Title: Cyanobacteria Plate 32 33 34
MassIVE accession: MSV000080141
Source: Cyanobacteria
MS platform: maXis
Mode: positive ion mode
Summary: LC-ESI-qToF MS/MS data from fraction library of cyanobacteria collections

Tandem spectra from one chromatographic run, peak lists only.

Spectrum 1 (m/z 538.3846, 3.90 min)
538.386|100
100.112|51
309.203|19
309.141|12
251.164|7
101.114|6
184.142|5
535.301|4
273.142|4
134.094|4

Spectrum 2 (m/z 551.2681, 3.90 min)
186.113|100
347.196|57
158.117|20
348.200|17
187.116|10
366.166|4
134.095|4
549.302|3

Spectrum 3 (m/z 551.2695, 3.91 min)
186.113|100
347.197|62
158.117|24
348.201|12
187.116|10
159.120|4
134.096|3
349.203|3
366.163|3
551.265|3

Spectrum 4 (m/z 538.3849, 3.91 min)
538.386|100
100.112|61
251.163|9
101.115|7
184.132|6
333.185|5
309.143|5
185.129|4
241.190|4
309.205|3

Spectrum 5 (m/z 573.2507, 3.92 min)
573.251|100
495.300|48
285.137|45
473.200|37
267.126|23
303.147|20
496.300|17
253.111|16
343.223|15
251.160|15

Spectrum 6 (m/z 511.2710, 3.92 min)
511.271|100
301.109|62
269.082|50
479.245|46
251.072|35
283.100|21
480.246|21
251.163|20
331.138|20
205.068|19

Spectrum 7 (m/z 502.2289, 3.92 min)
273.143|100
502.231|29
274.147|18
499.268|7
390.263|6
401.144|5
251.159|5
353.158|3
275.155|3
500.271|3

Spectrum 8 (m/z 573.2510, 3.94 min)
573.250|100
473.198|42
495.299|27
285.137|14
474.202|14
267.127|12
303.145|11
496.304|8
501.194|5
286.139|5

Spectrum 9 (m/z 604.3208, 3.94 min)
604.322|100
370.174|47
474.257|34
273.143|18
456.248|16
586.305|11
371.176|8
475.258|8
251.163|6
147.079|6

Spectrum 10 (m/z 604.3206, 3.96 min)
604.319|100
370.175|48
474.254|31
225.123|23
355.258|15
456.248|14
273.143|14
156.102|12
371.176|10
207.110|10

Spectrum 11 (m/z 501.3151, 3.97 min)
273.144|100
274.148|20
251.163|5
275.198|4
390.268|4
499.271|4
134.105|3
221.119|3
145.098|3
337.237|2

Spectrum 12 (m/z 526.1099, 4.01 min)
129.048|100
400.066|13
398.067|12
524.210|11
372.070|11
301.000|8
130.049|7
299.000|7
122.976|7
526.107|7
